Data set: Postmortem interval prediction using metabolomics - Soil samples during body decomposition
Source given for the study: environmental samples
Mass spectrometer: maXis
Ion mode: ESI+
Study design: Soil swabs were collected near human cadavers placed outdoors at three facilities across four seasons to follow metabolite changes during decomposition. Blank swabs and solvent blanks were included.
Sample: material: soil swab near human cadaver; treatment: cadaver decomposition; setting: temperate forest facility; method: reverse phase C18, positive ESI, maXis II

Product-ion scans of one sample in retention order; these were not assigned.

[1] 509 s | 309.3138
83.093:69 97.913:16 99.087:52 107.080:70 123.073:53 123.120:100 137.131:53 151.141:58 179.075:51 279.191:48 292.227:52 293.203:73 307.161:32

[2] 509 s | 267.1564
83.084:11 99.020:15 121.105:14 265.138:15 267.154:100

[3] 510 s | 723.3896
252.237:6 276.268:11 316.051:7 325.187:6 327.249:7 337.084:8 337.113:23 346.231:8 407.365:7 481.140:10 499.144:7 521.268:7 546.476:10 611.260:14 667.323:7 667.387:7 708.532:13 709.517:10 720.502:15 721.411:19 721.491:9 723.391:100

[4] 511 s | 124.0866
124.008:4 124.043:12 124.087:100 124.151:1

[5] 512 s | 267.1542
126.092:14 143.942:9 209.178:10 249.153:6 267.155:100

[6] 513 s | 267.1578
189.098:11 208.106:18 210.075:21 249.136:13 249.217:6 265.143:15 267.157:100

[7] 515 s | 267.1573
98.987:17 115.033:16 123.118:17 132.086:14 227.100:11 248.251:17 249.123:18 265.213:17 265.245:13 267.156:100

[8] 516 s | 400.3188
106.045:24 106.065:100 163.074:38 183.115:22 192.133:35 200.099:25 201.156:24 218.145:22 239.193:26 244.211:18 256.159:9 260.244:29 266.097:19 293.091:26 301.187:18 305.201:12 312.238:25 357.223:23 381.328:24 382.315:18 383.314:22 385.268:20

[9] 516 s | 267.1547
95.085:64 126.086:38 149.148:81 196.183:61 211.050:100 235.099:67 248.162:67 249.197:52 249.238:59

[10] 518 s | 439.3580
76.039:49 98.987:57 111.067:50 141.139:64 152.056:51 159.116:69 161.132:57 165.170:54 177.139:46 177.171:53 201.123:47 217.183:55 239.145:54 243.219:50 321.239:51 395.328:59 421.348:66 422.328:50 424.371:74 437.287:46 437.334:94 437.379:100

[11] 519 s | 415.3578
97.065:23 109.084:25 123.109:14 124.088:15 135.124:14 138.138:19 157.101:14 173.123:19 217.204:17 240.167:16 257.232:19 261.248:15 269.235:16 283.202:12 333.267:12 334.292:15 387.314:13 395.268:15 397.371:13 398.359:13 413.368:29 415.356:100

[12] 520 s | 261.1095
260.097:6 260.975:7 261.043:6 261.067:11 261.108:100 261.191:8

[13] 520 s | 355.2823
96.081:34 97.097:34 158.083:24 272.197:12 313.287:17 313.311:28 333.306:27 355.282:100

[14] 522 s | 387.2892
84.087:14 93.066:21 95.090:15 111.076:21 121.063:18 127.113:14 133.105:15 158.095:15 201.036:15 211.133:14 233.210:15 235.164:14 241.263:15 249.170:38 265.165:32 340.064:15 367.356:23 368.319:16 369.269:29 385.308:18 385.359:16 387.291:100

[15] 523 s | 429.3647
109.106:25 123.104:25 133.107:23 135.116:37 139.112:40 161.092:25 173.097:55 175.115:29 204.144:25 205.185:24 219.215:36 231.152:26 232.217:26 247.242:25 257.226:35 269.179:26 281.223:31 409.344:40 410.342:33 411.294:29 427.320:60 427.354:100

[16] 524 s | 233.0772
161.098:15 233.078:100

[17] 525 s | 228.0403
147.115:13 228.039:100

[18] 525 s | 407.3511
93.074:13 109.094:17 111.084:11 127.106:13 133.101:20 141.061:13 149.126:24 171.138:12 175.138:17 192.159:13 200.153:11 202.133:11 207.210:16 223.139:14 299.284:15 332.245:14 375.234:11 375.324:12 389.311:19 405.204:14 405.326:21 407.347:100

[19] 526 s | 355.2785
110.108:10 132.100:10 163.078:13 191.169:9 222.044:5 223.053:9 225.232:9 260.226:10 284.301:12 338.349:8 353.309:10 355.281:100

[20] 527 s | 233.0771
123.118:7 173.132:12 233.081:100

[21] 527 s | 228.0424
123.074:5 127.103:9 169.088:8 209.146:11 228.045:100

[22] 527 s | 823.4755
227.201:7 255.193:4 255.230:25 256.239:4 265.035:4 283.226:3 283.258:9 284.266:7 355.023:3 377.322:7 421.180:3 535.210:3 593.272:3 665.349:5 693.350:5 767.405:4 767.433:4 768.409:5 820.605:4 821.461:12 821.623:5 823.478:100

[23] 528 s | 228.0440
130.071:23 131.088:7 139.103:8 228.045:100

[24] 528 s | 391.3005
93.074:45 111.082:61 125.066:39 126.136:22 170.108:20 173.101:37 202.171:24 205.150:30 214.134:18 220.201:26 223.105:26 227.128:19 232.207:20 251.145:17 265.118:23 266.158:40 267.144:24 267.179:30 281.194:18 317.316:21 377.325:33 391.296:100

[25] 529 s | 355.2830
160.105:73 167.098:77 283.242:95 295.299:70 309.185:80 311.189:100 331.182:77 353.244:58 353.338:55

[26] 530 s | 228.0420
109.084:10 125.132:8 127.101:8 132.098:11 209.146:15 228.044:100

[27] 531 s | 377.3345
93.066:20 98.983:12 99.081:17 109.082:15 111.046:14 111.079:100 112.081:15 191.109:18 195.124:11 196.132:12 219.091:15 233.193:14 249.211:10 251.141:7 253.192:19 258.220:14 287.133:14 307.242:13 375.297:8 375.423:4 375.758:5

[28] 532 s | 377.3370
81.071:28 99.081:42 111.080:100 113.097:28 125.126:24 149.053:27 155.076:39 157.096:23 161.043:32 171.115:39 191.179:17 217.196:29 227.180:13 235.148:34 239.184:29 251.182:46 265.192:39 271.235:29 281.239:20 284.273:32 291.286:15 359.297:15

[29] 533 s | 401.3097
115.082:18 125.039:16 139.146:19 163.055:15 163.075:14 165.162:16 171.123:14 172.089:20 175.057:19 179.145:15 203.147:17 235.162:15 236.180:16 263.199:36 264.211:17 349.350:18 383.254:14 383.298:27 385.269:13 399.260:38 399.306:81 401.310:100

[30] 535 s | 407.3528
96.089:50 97.092:57 109.097:99 119.084:62 121.099:72 135.112:50 147.106:61 155.088:61 176.152:65 189.171:62 191.145:57 195.121:49 201.172:49 203.182:100 217.199:71 218.167:51 255.207:68 283.254:51 381.346:53 389.305:57 390.338:61 405.336:66

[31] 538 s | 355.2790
143.105:6 158.101:20 237.162:20 241.184:19 281.173:19 283.168:11 353.187:11 353.271:21 353.356:12 355.283:100

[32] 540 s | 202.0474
87.032:11 111.083:7 134.041:5 166.163:7 174.058:12 202.048:100

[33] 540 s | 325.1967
211.070:11 213.181:2 253.205:8 255.069:4 255.726:4 255.830:5 309.933:3 323.181:10 325.198:100

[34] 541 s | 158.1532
157.060:12 158.114:5 158.147:100

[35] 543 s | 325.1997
199.040:3 294.210:6 321.181:3 323.241:6 325.200:100

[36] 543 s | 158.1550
123.084:15 158.153:100

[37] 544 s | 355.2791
83.083:13 179.161:5 215.117:10 222.049:13 283.198:17 297.224:10 331.301:8 336.285:11 353.317:10 355.280:100

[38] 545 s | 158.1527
157.076:18 158.109:24 158.134:15 158.155:100

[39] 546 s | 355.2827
199.083:76 222.046:74 223.069:76 237.226:61 257.160:100 298.204:87 313.222:59 338.331:63 353.264:94 353.283:96

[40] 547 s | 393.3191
97.104:9 119.087:8 125.128:12 127.114:7 151.099:7 155.106:11 165.131:10 171.069:7 181.157:13 199.102:8 213.140:10 226.132:10 252.173:12 253.167:17 268.180:49 269.287:8 357.350:8 377.318:16 391.296:8 391.333:20 391.372:8 393.314:100

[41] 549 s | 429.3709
83.066:30 123.105:30 159.081:52 162.129:38 163.081:34 163.116:31 165.086:100 167.068:31 167.105:28 179.151:47 181.087:32 191.111:70 207.112:44 215.145:34 217.119:46 219.127:27 250.120:31 291.239:28 341.321:28 359.285:50 427.309:45 427.365:41

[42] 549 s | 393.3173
85.066:46 93.076:29 99.068:39 109.099:39 135.083:20 139.151:19 141.131:19 159.083:25 175.111:23 185.092:28 187.107:19 211.135:41 267.207:23 268.180:100 269.198:21 297.270:21 336.217:20 376.404:28 377.345:20 391.245:23 391.297:37 391.359:81

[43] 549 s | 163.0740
105.036:16 163.076:100

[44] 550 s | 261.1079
227.174:100 239.122:65

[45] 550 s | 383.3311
97.062:15 105.073:14 163.151:14 166.168:13 171.119:13 175.121:17 189.125:17 199.193:12 214.174:18 215.186:15 241.161:13 242.022:10 247.144:11 253.110:15 266.053:14 285.262:14 323.039:18 338.310:11 349.244:15 381.138:10 381.232:15 383.326:100

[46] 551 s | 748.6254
135.121:2 180.149:2 227.198:48 228.202:8 239.248:2 255.124:4 255.232:100 256.235:20 283.196:4 283.261:79 284.206:3 284.269:13 309.205:2 309.257:3 311.294:48 312.262:3 312.304:11 337.080:2 713.445:2 745.567:4 746.536:3 748.626:52

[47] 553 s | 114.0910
114.037:24 114.056:11 114.092:100 114.321:4

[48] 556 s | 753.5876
158.093:3 175.136:2 179.146:2 188.143:2 199.177:2 227.194:4 255.228:7 262.256:2 283.264:3 284.247:2 309.270:2 312.294:3 326.262:2 331.347:2 337.092:2 733.570:3 749.586:3 750.587:3 750.637:4 751.372:3 751.496:3 753.584:100

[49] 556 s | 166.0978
97.078:17 124.080:16 125.095:19 166.096:100

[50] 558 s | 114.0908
114.023:11 114.056:11 114.090:100 114.565:2

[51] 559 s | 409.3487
81.073:35 83.085:31 99.082:100 109.105:35 121.048:34 121.067:29 135.070:29 153.090:27 157.107:37 166.071:31 173.098:50 191.162:33 201.132:37 203.149:27 215.150:33 224.153:34 229.200:32 269.182:40 275.235:27 302.262:28 407.337:75 409.353:85

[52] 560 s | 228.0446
99.046:11 149.062:10 209.145:11 210.158:11 211.080:10 228.046:100

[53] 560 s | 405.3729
95.064:10 97.060:10 99.064:8 99.081:14 105.033:8 127.115:8 140.080:11 141.128:9 163.074:9 167.100:16 181.162:10 195.128:12 203.183:11 220.188:16 240.230:8 243.199:14 269.249:8 321.285:8 389.343:8 403.331:12 403.377:10 405.367:100

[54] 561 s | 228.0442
129.123:8 171.857:4 186.975:11 209.131:10 228.046:100

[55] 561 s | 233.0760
232.182:8 233.072:100 233.412:10

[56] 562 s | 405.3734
99.058:21 99.077:25 100.865:6 137.132:21 185.141:23 189.158:14 199.134:14 209.149:21 222.146:23 227.174:13 237.163:8 249.218:10 257.232:13 279.871:15 335.283:15 337.105:15 387.331:15 403.310:13 405.369:100

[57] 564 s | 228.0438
107.087:12 141.080:9 191.128:9 191.145:13 209.122:11 209.158:24 210.160:5 211.157:14 228.045:100

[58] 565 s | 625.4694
121.088:11 219.183:12 221.173:11 234.196:11 236.202:12 250.136:12 259.210:12 267.212:21 273.225:12 288.218:13 292.200:12 294.188:15 349.186:11 357.249:12 375.208:11 405.336:17 411.361:22 423.322:45 423.359:100 424.365:32 425.368:16 590.547:14

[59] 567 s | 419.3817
89.063:10 93.071:31 97.053:10 99.082:74 111.080:100 123.101:5 159.112:12 161.135:14 163.072:10 169.106:8 177.120:13 187.122:13 193.199:8 217.191:6 239.105:9 239.150:13 248.245:9 267.245:7 271.241:6 275.242:10 293.281:8 331.315:8

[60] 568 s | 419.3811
83.088:30 91.057:46 93.069:51 94.076:59 97.070:31 99.081:100 100.089:25 104.106:28 111.053:52 111.084:80 112.080:28 121.101:25 173.108:12 177.074:23 202.130:15 215.184:20 309.315:11 315.259:21 368.199:28 385.264:17 402.384:27 417.317:14
